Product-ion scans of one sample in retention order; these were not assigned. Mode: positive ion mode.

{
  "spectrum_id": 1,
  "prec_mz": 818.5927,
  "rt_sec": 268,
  "data": {"184.072": 20, "718.504": 2, "772.547": 8, "796.548": 4, "800.581": 6, "814.559": 74, "818.590": 100}
}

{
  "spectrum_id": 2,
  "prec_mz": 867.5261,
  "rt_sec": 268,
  "data": {"184.073": 8, "385.273": 37, "635.466": 3, "759.460": 2, "800.580": 7, "814.560": 23, "818.590": 100, "849.507": 2, "867.517": 21}
}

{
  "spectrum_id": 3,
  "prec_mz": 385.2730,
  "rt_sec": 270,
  "data": {"338.343": 3, "344.351": 4, "360.324": 100, "367.336": 6, "385.274": 26}
}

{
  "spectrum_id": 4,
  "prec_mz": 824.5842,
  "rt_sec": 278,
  "data": {"184.073": 15, "798.565": 9, "806.569": 24, "816.577": 100, "824.575": 40}
}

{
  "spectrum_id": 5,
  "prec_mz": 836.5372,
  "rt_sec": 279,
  "data": {"184.073": 9, "337.273": 100, "361.274": 25, "385.275": 59, "647.502": 4, "651.541": 3, "665.515": 6, "777.459": 3, "783.492": 3, "798.555": 4, "801.509": 21, "806.572": 44, "816.576": 60, "819.520": 30, "824.573": 72, "836.542": 76}
}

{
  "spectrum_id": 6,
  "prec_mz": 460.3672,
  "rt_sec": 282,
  "data": {"159.065": 88, "383.316": 100, "425.329": 2, "443.212": 2, "460.364": 67}
}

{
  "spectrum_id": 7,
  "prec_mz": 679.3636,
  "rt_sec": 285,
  "data": {"59.063": 13, "223.052": 4, "241.061": 2, "271.207": 4, "275.164": 1, "279.116": 5, "335.175": 3, "360.927": 2, "419.319": 5, "427.015": 2, "445.024": 10, "453.126": 7, "485.117": 1, "509.187": 17, "565.249": 11, "603.028": 6, "619.173": 2, "621.042": 11, "621.076": 1, "621.312": 61, "621.417": 1, "621.490": 5, "679.363": 100}
}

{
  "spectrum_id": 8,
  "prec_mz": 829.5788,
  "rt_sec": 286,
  "data": {"59.064": 2, "184.073": 4, "337.274": 12, "359.251": 2, "457.230": 23, "459.246": 4, "617.185": 3, "621.483": 2, "647.493": 3, "753.523": 6, "770.561": 4, "771.518": 3, "788.548": 14, "788.610": 4, "793.191": 4, "793.218": 2, "793.496": 100, "811.577": 2}
}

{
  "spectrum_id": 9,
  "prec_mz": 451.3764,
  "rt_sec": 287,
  "data": {"59.063": 20, "151.077": 19, "163.111": 10, "165.089": 12, "177.088": 11, "177.161": 6, "179.107": 11, "195.032": 11, "209.148": 10, "221.150": 9, "233.194": 18, "247.177": 6, "251.050": 6, "263.199": 13, "278.908": 10, "279.188": 8, "297.250": 12, "315.269": 6, "321.245": 13, "347.300": 45, "364.193": 14, "364.231": 15, "364.271": 17, "364.297": 32, "364.317": 100, "390.972": 13, "391.310": 9, "433.438": 6}
}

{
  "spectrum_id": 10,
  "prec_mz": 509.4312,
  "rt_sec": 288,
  "data": {"59.064": 9, "165.092": 14, "175.077": 4, "177.091": 5, "188.082": 3, "189.091": 8, "189.126": 3, "191.106": 3, "191.121": 3, "203.107": 18, "205.124": 8, "217.121": 8, "219.138": 3, "231.137": 10, "269.003": 7, "342.918": 3, "347.293": 5, "360.932": 2, "399.349": 2, "409.342": 7, "427.358": 90, "445.024": 17, "445.370": 62, "448.993": 14, "487.039": 3, "487.333": 3, "487.380": 100, "509.435": 30}
}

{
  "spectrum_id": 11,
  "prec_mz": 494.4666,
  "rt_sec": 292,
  "data": {"59.063": 65, "167.069": 28, "179.071": 6, "191.143": 7, "195.034": 7, "219.131": 3, "269.148": 10, "319.339": 6, "337.342": 9, "360.028": 14, "399.376": 2, "403.347": 26, "403.368": 11, "403.376": 2, "409.348": 10, "427.350": 5, "428.368": 5, "430.084": 10, "436.287": 5, "445.372": 10, "445.394": 5, "463.286": 28, "463.334": 27, "463.377": 100, "463.402": 21, "463.445": 16, "494.473": 51}
}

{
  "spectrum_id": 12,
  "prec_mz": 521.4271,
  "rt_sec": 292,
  "data": {"59.063": 93, "165.127": 3, "166.094": 5, "167.068": 15, "195.036": 4, "337.345": 4, "403.353": 37, "427.360": 8, "430.100": 8, "445.362": 33, "445.391": 14, "460.983": 3, "463.274": 6, "463.324": 59, "463.381": 49, "463.427": 19, "494.346": 12, "494.405": 26, "494.458": 100, "494.498": 3, "503.444": 3, "519.797": 12, "521.430": 65}
}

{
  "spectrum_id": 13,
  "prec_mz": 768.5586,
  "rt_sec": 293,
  "data": {"184.073": 12, "195.004": 2, "337.338": 2, "403.359": 3, "403.376": 2, "463.300": 1, "463.315": 2, "463.378": 9, "494.305": 2, "494.408": 6, "494.469": 16, "521.168": 4, "521.257": 3, "521.326": 5, "521.380": 2, "521.429": 19, "521.509": 2, "529.476": 2, "573.492": 2, "597.546": 2, "627.512": 3, "627.534": 5, "627.560": 4, "650.140": 2, "722.550": 14, "750.522": 6, "750.553": 25, "768.559": 100}
}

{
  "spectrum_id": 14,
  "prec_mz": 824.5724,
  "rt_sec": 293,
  "data": {"184.073": 23, "597.480": 1, "627.484": 1, "639.497": 4, "665.513": 1, "683.521": 1, "750.547": 2, "762.505": 1, "768.504": 3, "768.558": 8, "780.554": 56, "806.570": 19, "824.581": 100}
}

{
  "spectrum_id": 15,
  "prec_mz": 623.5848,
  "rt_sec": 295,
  "data": {"59.063": 6, "193.122": 2, "207.139": 2, "210.188": 2, "235.170": 2, "249.183": 2, "263.204": 3, "277.215": 4, "286.250": 12, "291.235": 3, "305.243": 2, "319.265": 3, "337.276": 5, "357.284": 2, "371.060": 3, "385.346": 14, "399.362": 15, "403.358": 17, "415.352": 4, "417.375": 24, "427.358": 15, "445.368": 100, "547.521": 6, "623.586": 47}
}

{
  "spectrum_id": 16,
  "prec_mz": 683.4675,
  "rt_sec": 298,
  "data": {"59.064": 14, "165.091": 9, "177.089": 8, "179.106": 5, "191.107": 4, "219.137": 6, "233.151": 4, "265.181": 4, "279.197": 5, "293.216": 8, "307.227": 6, "321.240": 10, "355.300": 5, "365.272": 4, "373.312": 13, "379.352": 4, "391.316": 8, "405.339": 13, "409.336": 8, "423.181": 5, "423.217": 6, "423.267": 6, "423.346": 83, "423.422": 5, "623.034": 6, "623.385": 6, "681.318": 6, "683.466": 100}
}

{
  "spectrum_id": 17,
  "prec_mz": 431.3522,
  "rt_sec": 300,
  "data": {"116.968": 2, "167.071": 5, "195.036": 68, "237.083": 100, "431.352": 32}
}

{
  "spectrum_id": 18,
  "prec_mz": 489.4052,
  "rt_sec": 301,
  "data": {"59.064": 14, "165.091": 2, "167.070": 4, "195.035": 62, "203.108": 2, "237.083": 100, "295.140": 4, "413.343": 3, "428.368": 12, "429.037": 4, "429.372": 5, "431.108": 10, "431.181": 2, "431.353": 63, "447.021": 3, "449.016": 2, "489.406": 92}
}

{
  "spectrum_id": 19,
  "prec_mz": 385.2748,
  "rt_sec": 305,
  "data": {"59.062": 2, "67.056": 2, "79.054": 2, "91.055": 2, "145.102": 2, "147.117": 2, "159.116": 3, "171.118": 2, "173.132": 2, "274.975": 7, "292.983": 3, "338.969": 9, "339.191": 3, "339.290": 100, "339.333": 6, "385.275": 92}
}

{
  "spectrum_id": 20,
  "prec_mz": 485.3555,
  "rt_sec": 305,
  "data": {"195.047": 3, "274.977": 2, "339.292": 34, "339.361": 2, "367.339": 7, "385.274": 100, "385.345": 13, "427.017": 6, "427.257": 2, "445.014": 2, "445.031": 2, "485.362": 51}
}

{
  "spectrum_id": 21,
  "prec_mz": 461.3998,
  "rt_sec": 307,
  "data": {"137.060": 2, "137.096": 3, "149.059": 2, "149.097": 2, "151.076": 2, "153.055": 7, "161.097": 1, "163.076": 2, "165.090": 3, "177.091": 11, "189.158": 2, "191.104": 2, "191.141": 2, "195.038": 2, "233.152": 2, "317.250": 2, "373.315": 4, "383.359": 2, "400.969": 2, "401.374": 2, "403.358": 2, "411.368": 4, "419.353": 16, "426.380": 2, "429.372": 29, "443.391": 2, "444.397": 2, "461.404": 100}
}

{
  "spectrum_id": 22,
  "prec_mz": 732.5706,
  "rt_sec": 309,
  "data": {"184.072": 18, "313.274": 7, "461.401": 2, "591.502": 5, "599.503": 100, "614.180": 5}
}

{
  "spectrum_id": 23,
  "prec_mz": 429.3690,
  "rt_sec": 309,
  "data": {"59.064": 5, "81.066": 4, "149.091": 4, "163.110": 8, "165.090": 92, "175.115": 2, "177.089": 4, "179.102": 5, "184.856": 3, "191.117": 2, "193.021": 3, "195.035": 37, "203.150": 3, "205.128": 5, "233.154": 2, "235.070": 5, "237.076": 3, "268.941": 3, "311.002": 4, "329.007": 4, "371.053": 68, "411.369": 3, "429.373": 100}
}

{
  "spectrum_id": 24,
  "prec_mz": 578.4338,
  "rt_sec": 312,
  "data": {"59.063": 27, "337.272": 15, "575.330": 2, "575.447": 2, "575.504": 83, "578.435": 100}
}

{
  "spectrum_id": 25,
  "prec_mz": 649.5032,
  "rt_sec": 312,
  "data": {"184.073": 13, "337.272": 3, "575.507": 25, "578.432": 53, "590.458": 8, "608.465": 100}
}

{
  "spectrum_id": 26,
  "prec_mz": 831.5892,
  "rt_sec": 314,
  "data": {"59.064": 5, "184.073": 8, "207.999": 6, "313.275": 2, "337.274": 45, "339.289": 56, "363.292": 2, "573.708": 2, "575.503": 82, "588.506": 2, "601.521": 7, "608.476": 3, "619.470": 4, "619.497": 2, "646.483": 7, "649.514": 2, "737.511": 7, "755.539": 17, "760.445": 2, "760.509": 43, "760.586": 40, "760.633": 3, "772.486": 2, "773.425": 4, "773.546": 57, "773.604": 4, "813.584": 2, "831.584": 100}
}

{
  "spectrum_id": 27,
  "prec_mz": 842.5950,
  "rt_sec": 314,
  "data": {"184.073": 17, "207.998": 1, "337.274": 2, "339.288": 3, "340.295": 1, "387.287": 1, "575.504": 7, "599.515": 1, "601.521": 1, "619.472": 1, "646.498": 2, "744.463": 1, "755.522": 2, "760.513": 5, "760.583": 4, "766.536": 1, "772.496": 1, "773.544": 6, "782.576": 2, "783.465": 1, "784.575": 1, "824.578": 7, "825.559": 1, "831.189": 1, "831.511": 16, "831.590": 25, "839.927": 1, "842.591": 100}
}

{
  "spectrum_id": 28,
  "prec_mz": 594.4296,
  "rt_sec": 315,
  "data": {"59.064": 17, "174.017": 3, "175.151": 2, "177.168": 2, "184.070": 4, "189.171": 2, "195.032": 2, "243.017": 4, "259.011": 4, "271.047": 9, "273.269": 2, "324.325": 6, "357.233": 8, "369.240": 2, "369.318": 3, "369.350": 46, "369.373": 3, "507.308": 2, "507.341": 10, "525.334": 2, "542.141": 7, "542.206": 4, "542.288": 3, "542.325": 2, "542.362": 100, "542.421": 4, "542.492": 3, "594.432": 37}
}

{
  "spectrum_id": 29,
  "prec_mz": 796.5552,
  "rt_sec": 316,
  "data": {"184.073": 63, "624.508": 4, "683.547": 2, "701.561": 99, "796.550": 100}
}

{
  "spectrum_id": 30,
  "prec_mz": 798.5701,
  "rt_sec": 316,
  "data": {"184.073": 15, "431.187": 1, "449.199": 1, "496.339": 1, "599.505": 2, "615.495": 1, "624.510": 1, "657.513": 1, "701.560": 6, "711.427": 8, "737.478": 1, "739.490": 1, "740.522": 1, "780.554": 4, "796.548": 30, "798.565": 100}
}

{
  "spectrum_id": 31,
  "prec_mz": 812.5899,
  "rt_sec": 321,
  "data": {"184.073": 17, "617.181": 6, "618.181": 23, "625.517": 8, "626.520": 14, "627.525": 74, "754.539": 100, "778.538": 51, "793.193": 3, "793.523": 24}
}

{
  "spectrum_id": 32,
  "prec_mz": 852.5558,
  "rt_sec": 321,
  "data": {"184.073": 21, "575.503": 28, "616.176": 9, "617.182": 8, "618.183": 23, "625.519": 11, "626.524": 12, "627.524": 93, "669.481": 3, "671.487": 2, "754.540": 94, "765.429": 2, "778.540": 11, "793.473": 4, "793.508": 4, "793.586": 2, "812.209": 23, "812.535": 78, "834.596": 5, "835.522": 3, "835.553": 3, "852.553": 100}
}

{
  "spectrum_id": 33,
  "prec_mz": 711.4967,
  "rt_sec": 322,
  "data": {"184.073": 25, "575.501": 16, "704.524": 100, "711.496": 20}
}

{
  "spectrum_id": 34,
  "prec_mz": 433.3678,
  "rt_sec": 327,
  "data": {"149.131": 5, "163.110": 3, "163.147": 5, "164.114": 2, "165.090": 4, "166.062": 3, "166.093": 6, "167.071": 3, "167.097": 6, "193.119": 5, "195.035": 9, "196.039": 4, "237.083": 9, "238.087": 5, "238.999": 4, "289.288": 6, "307.299": 12, "383.335": 3, "403.360": 2, "413.370": 4, "431.377": 100, "433.367": 42}
}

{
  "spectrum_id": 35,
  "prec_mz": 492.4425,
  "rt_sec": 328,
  "data": {"163.111": 4, "165.092": 14, "167.067": 8, "195.039": 10, "205.124": 8, "237.082": 7, "238.089": 3, "307.304": 28, "363.178": 10, "419.229": 9, "419.353": 27, "421.280": 4, "428.358": 7, "428.384": 16, "429.356": 7, "429.377": 24, "431.342": 3, "431.376": 100, "432.343": 16, "432.379": 79, "433.366": 74, "433.438": 7, "447.355": 5, "475.293": 7, "479.377": 25, "489.373": 14, "489.404": 81, "489.425": 29}
}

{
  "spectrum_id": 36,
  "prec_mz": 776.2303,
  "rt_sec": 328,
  "data": {"184.073": 8, "355.069": 3, "371.104": 4, "575.504": 23, "623.515": 3, "689.564": 5, "754.539": 100, "764.526": 25, "776.234": 8}
}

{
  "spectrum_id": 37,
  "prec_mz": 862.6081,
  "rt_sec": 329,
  "data": {"184.073": 19, "804.555": 100, "862.608": 18}
}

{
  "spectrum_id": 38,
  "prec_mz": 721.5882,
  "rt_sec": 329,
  "data": {"149.023": 15, "167.034": 1, "177.086": 1, "184.073": 54, "185.074": 1, "187.136": 1, "195.035": 4, "253.087": 2, "289.181": 6, "307.189": 1, "307.198": 1, "405.030": 2, "429.376": 3, "447.229": 2, "447.308": 2, "447.348": 14, "447.380": 11, "721.584": 100}
}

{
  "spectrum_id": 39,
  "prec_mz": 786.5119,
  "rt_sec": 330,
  "data": {"184.073": 46, "601.519": 60, "645.488": 46, "780.556": 100, "786.518": 97}
}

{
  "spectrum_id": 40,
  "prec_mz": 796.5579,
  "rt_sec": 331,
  "data": {"184.072": 6, "385.272": 6, "526.291": 8, "601.519": 100, "645.488": 10, "732.543": 13, "773.539": 7, "780.557": 9, "786.514": 14, "790.553": 28}
}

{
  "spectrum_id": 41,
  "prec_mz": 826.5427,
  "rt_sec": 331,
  "data": {"146.981": 1, "184.072": 5, "597.487": 1, "601.521": 4, "619.471": 5, "621.489": 1, "626.522": 1, "632.172": 1, "641.540": 1, "643.471": 13, "743.463": 4, "767.463": 12, "768.542": 2, "786.512": 1, "790.551": 1, "796.543": 4, "802.538": 35, "808.585": 11, "826.540": 100}
}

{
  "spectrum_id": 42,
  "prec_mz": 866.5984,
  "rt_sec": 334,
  "data": {"184.073": 20, "185.077": 3, "589.519": 6, "781.559": 100, "806.573": 3, "808.577": 5, "866.591": 14}
}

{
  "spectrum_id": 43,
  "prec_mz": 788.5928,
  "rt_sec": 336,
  "data": {"184.073": 13, "569.454": 3, "647.503": 3, "693.445": 4, "730.540": 100, "752.523": 16, "788.594": 21}
}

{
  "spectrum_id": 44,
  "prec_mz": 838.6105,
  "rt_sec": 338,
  "data": {"184.073": 16, "578.522": 4, "780.553": 100, "804.556": 10, "838.607": 20}
}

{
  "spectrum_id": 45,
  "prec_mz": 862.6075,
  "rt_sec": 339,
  "data": {"184.072": 27, "578.523": 3, "677.551": 6, "780.555": 95, "804.555": 100, "838.609": 11, "862.605": 29}
}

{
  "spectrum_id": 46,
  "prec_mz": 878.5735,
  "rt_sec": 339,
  "data": {"184.072": 15, "476.313": 4, "526.332": 3, "597.487": 2, "601.520": 5, "624.298": 4, "677.551": 9, "759.426": 3, "780.553": 21, "804.554": 100, "818.499": 8, "838.601": 3, "862.553": 11, "862.602": 17}
}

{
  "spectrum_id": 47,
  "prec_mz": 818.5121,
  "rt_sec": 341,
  "data": {"184.072": 29, "185.075": 2, "759.441": 5, "804.564": 2, "805.558": 100}
}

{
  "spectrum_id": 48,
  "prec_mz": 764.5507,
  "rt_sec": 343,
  "data": {"184.073": 56, "577.520": 7, "578.522": 11, "579.524": 43, "621.487": 8, "622.492": 18, "623.496": 100, "756.555": 31}
}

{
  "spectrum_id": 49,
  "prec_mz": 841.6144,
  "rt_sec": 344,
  "data": {"184.073": 4, "619.469": 32, "743.463": 21, "782.558": 2, "783.562": 12, "802.538": 100, "841.619": 8}
}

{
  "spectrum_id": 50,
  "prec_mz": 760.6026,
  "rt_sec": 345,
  "data": {"184.073": 100, "185.076": 24, "186.078": 6, "757.559": 51}
}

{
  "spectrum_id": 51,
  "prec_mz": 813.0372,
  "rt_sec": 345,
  "data": {"184.072": 6, "476.316": 3, "502.329": 3, "526.325": 2, "573.487": 5, "595.470": 16, "602.528": 5, "627.535": 40, "671.507": 12, "719.463": 18, "754.543": 3, "757.555": 3, "760.570": 9, "778.536": 100, "787.475": 3, "787.514": 4, "787.585": 14, "794.478": 2}
}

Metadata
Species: Rattus norvegicus
Preparation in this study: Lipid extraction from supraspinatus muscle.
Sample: health: rotator cuff tear; setting: left shoulder; time: 30 days after surgery; material: supraspinatus muscle
Study: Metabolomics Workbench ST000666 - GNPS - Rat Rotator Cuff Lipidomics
